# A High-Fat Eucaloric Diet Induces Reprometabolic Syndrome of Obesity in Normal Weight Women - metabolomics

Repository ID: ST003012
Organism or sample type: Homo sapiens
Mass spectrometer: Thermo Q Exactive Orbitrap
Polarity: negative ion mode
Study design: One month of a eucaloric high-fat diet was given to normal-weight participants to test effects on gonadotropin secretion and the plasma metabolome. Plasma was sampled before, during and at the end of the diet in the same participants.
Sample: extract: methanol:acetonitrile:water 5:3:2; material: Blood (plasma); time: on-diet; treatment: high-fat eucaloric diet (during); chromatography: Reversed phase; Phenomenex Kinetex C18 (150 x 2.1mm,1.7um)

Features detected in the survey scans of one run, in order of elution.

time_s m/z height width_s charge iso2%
111 162.019 1.2e5 5 - -
111 482.262 8.7e4 3 - -
111 117.054 7.9e4 13 - -
111 161.082 6.2e4 7 - -
111 116.961 5.7e4 7 - -
111 196.901 5.5e4 8 - -
111 445.010 5.4e4 3 - -
111 210.962 5.2e4 3 - -
111 191.093 4.8e4 8 - -
111 341.110 4.1e4 3 - -
112 288.085 2.5e5 3 - -
112 134.957 1.9e5 3 - -
112 308.067 1.6e5 5 - -
112 174.055 1.5e5 4 - -
112 309.062 1.4e5 5 - -
112 397.022 1.0e5 5 - -
112 262.059 9.8e4 4 - -
112 426.132 9.4e4 3 - -
112 303.101 8.0e4 3 - -
112 198.931 6.7e4 6 - -
112 185.082 5.5e4 6 - -
112 116.079 4.6e4 12 - -
112 321.027 2.9e5 4 - -
112 243.079 1.0e5 5 - -
112 315.182 9.8e4 5 - -
112 114.935 8.5e4 13 - -
112 263.132 8.2e4 6 - -
112 197.191 6.3e4 3 - -
112 337.001 5.9e4 5 - -
112 505.233 1.6e5 2 - -
112 243.072 1.2e5 4 - -
112 269.212 9.9e4 10 - -
112 223.046 9.5e4 4 - -
112 360.012 9.0e4 3 - -
112 269.070 8.2e4 3 - -
112 155.070 7.4e4 12 - -
112 426.999 6.7e4 3 - -
112 203.056 5.6e4 5 - -
112 137.023 5.2e4 15 - -
113 276.053 3.0e5 4 1 28
113 152.967 2.9e5 4 - -
113 425.131 2.6e5 4 - -
113 222.066 2.3e5 4 - -
113 76.967 2.2e5 4 - -
113 215.165 2.1e5 4 - -
113 134.957 2.1e5 2 - -
113 353.071 1.9e5 4 - -
113 194.988 1.8e5 6 - -
113 180.972 1.7e5 7 - -
113 521.119 1.6e5 3 1 -
113 219.041 1.4e5 2 - -
113 360.066 1.2e5 8 - -
113 135.044 1.2e5 5 - -
113 142.050 1.1e5 11 - -
113 361.063 9.7e4 5 - -
113 282.084 9.5e4 3 - -
113 517.270 8.8e4 2 - -
113 397.076 7.7e4 5 - -
113 66.643 7.3e4 4 - -
113 249.116 7.1e4 4 - -
113 74.989 6.2e4 13 - -
113 281.088 4.2e5 4 - -
113 367.087 2.7e5 4 - -
113 357.014 2.1e5 5 1 -
113 780.416 1.9e5 3 1 -
113 381.103 1.7e5 4 - -
113 71.271 1.7e5 4 - -
113 74.775 1.5e5 4 - -
113 324.094 1.3e5 4 - -
113 389.068 1.2e5 5 - -
113 512.299 1.2e5 4 - -
113 409.236 1.1e5 2 - -
113 434.182 1.1e5 4 - -
113 734.411 1.0e5 4 - -
113 537.238 1.0e5 2 - -
113 435.020 9.7e4 4 - -
113 279.049 9.4e4 3 - -
113 65.141 7.6e4 4 - -
113 149.060 7.4e4 7 - -
113 289.084 7.3e4 3 - -
113 327.094 6.7e4 6 - -
113 596.498 6.4e4 10 - -
113 248.582 6.3e4 2 - -
113 254.151 5.8e4 2 - -
113 383.193 5.3e4 1 - -
113 279.164 4.1e5 3 1 -
113 619.289 3.2e5 2 1 -
113 297.065 2.9e5 4 - -
113 129.054 2.6e5 24 - -
113 71.012 2.5e5 22 - -
113 182.988 1.8e5 5 - -
113 271.229 1.6e5 9 - -
113 321.175 1.4e5 2 - -
113 794.432 1.3e5 3 1 -
113 595.290 1.2e5 1 - -
113 136.990 6.6e4 17 - -
114 551.254 1.5e5 2 - -
114 225.062 4.2e5 2 - -
114 248.080 2.4e5 4 - -
114 211.046 1.8e5 2 - -
114 166.040 1.3e5 2 - -
114 268.127 7.8e4 3 - -
114 131.070 4.9e4 22 - -
114 243.160 2.1e5 4 - -
114 218.963 5.5e4 7 - -
115 291.200 3.4e5 3 1 -
115 134.024 3.4e5 3 - -
115 435.203 2.5e5 2 - -
115 421.187 1.7e5 2 - -
115 612.262 1.3e5 8 - -
115 116.923 1.3e5 8 - -
115 222.134 9.0e4 8 - -
115 80.024 4.8e4 2 - -
115 132.899 4.7e4 3 - -
115 138.019 3.2e5 5 - -
115 253.093 2.2e5 5 - -
115 172.040 2.2e5 3 - -
115 595.495 1.5e5 9 - -
115 223.028 1.3e5 3 - -
115 526.315 1.2e5 5 - -
115 241.039 1.1e5 3 - -
115 85.028 1.0e5 25 - -
115 208.119 9.4e4 7 - -
115 261.026 8.3e4 3 - -
115 305.161 7.4e4 7 - -
115 127.075 6.1e4 12 - -
115 183.012 5.6e4 3 - -
115 584.358 5.3e4 3 - -
115 203.082 4.6e4 5 - -
115 108.005 4.2e4 5 - -
115 452.279 3.2e5 6 - -
115 397.227 1.6e5 2 - -
115 299.260 9.1e4 10 - -
115 157.061 4.4e4 4 - -
116 229.181 8.9e4 4 - -
116 100.984 5.4e4 3 - -
116 277.148 4.5e4 4 - -
116 232.925 4.4e4 3 - -
116 100.932 3.8e5 12 - -
116 608.319 3.0e5 8 1 -
116 144.922 1.9e5 13 - -
116 305.216 1.7e5 3 - -
116 115.919 1.5e5 13 - -
116 323.190 1.5e5 2 - -
116 156.066 1.4e5 4 - -
116 441.253 1.0e5 2 - -
116 194.103 9.3e4 5 - -
116 624.315 9.0e4 4 - -
116 305.033 8.9e4 6 - -
116 156.920 6.3e4 9 - -
116 291.146 5.0e4 3 - -
116 856.512 4.9e4 3 - -
116 98.043 4.9e4 3 - -
116 810.530 2.8e5 8 - -
116 313.115 2.5e5 4 - -
116 622.335 2.0e5 8 - -
116 557.329 1.7e5 5 - -
116 136.039 1.4e5 3 - -
116 636.351 1.3e5 10 1 -
116 201.149 1.3e5 5 - -
116 151.039 1.1e5 3 - -
116 116.924 1.0e5 9 - -
116 581.241 1.0e5 3 - -
116 367.216 7.9e4 1 - -
116 787.533 7.4e4 10 - -
116 183.102 7.2e4 14 - -
116 530.302 6.6e4 8 - -
116 481.314 6.6e4 6 - -
116 788.544 6.3e4 8 - -
116 524.300 5.9e4 5 - -
116 290.117 5.6e4 2 - -
116 163.079 5.5e4 3 - -
116 871.692 5.5e4 10 - -
116 284.104 5.1e4 4 - -
116 449.256 5.0e4 3 - -
116 857.518 5.0e4 5 - -
116 624.292 4.9e4 2 - -
116 327.218 4.4e4 4 - -
116 251.113 4.1e4 5 - -
117 165.091 4.3e5 5 1 -
117 162.099 2.8e5 6 - -
117 303.200 6.9e4 2 - -
117 295.086 6.1e4 6 - -
117 329.197 5.8e4 3 - -
117 287.150 4.1e4 3 - -
117 241.181 3.6e4 3 - -
117 273.135 3.3e4 2 - -
117 407.208 1.7e5 2 - -
117 203.046 6.0e4 2 - -
117 613.265 4.6e4 6 - -
117 337.206 1.8e5 2 - -
117 307.195 1.4e5 3 - -
117 623.339 6.1e4 7 - -
117 331.192 5.6e4 1 - -
117 205.107 3.4e4 2 - -
118 761.582 1.3e5 11 1 -
118 728.553 4.5e4 3 - -
118 116.079 4.3e4 5 - -
118 190.050 4.2e4 2 - -
118 101.932 3.9e4 5 - -
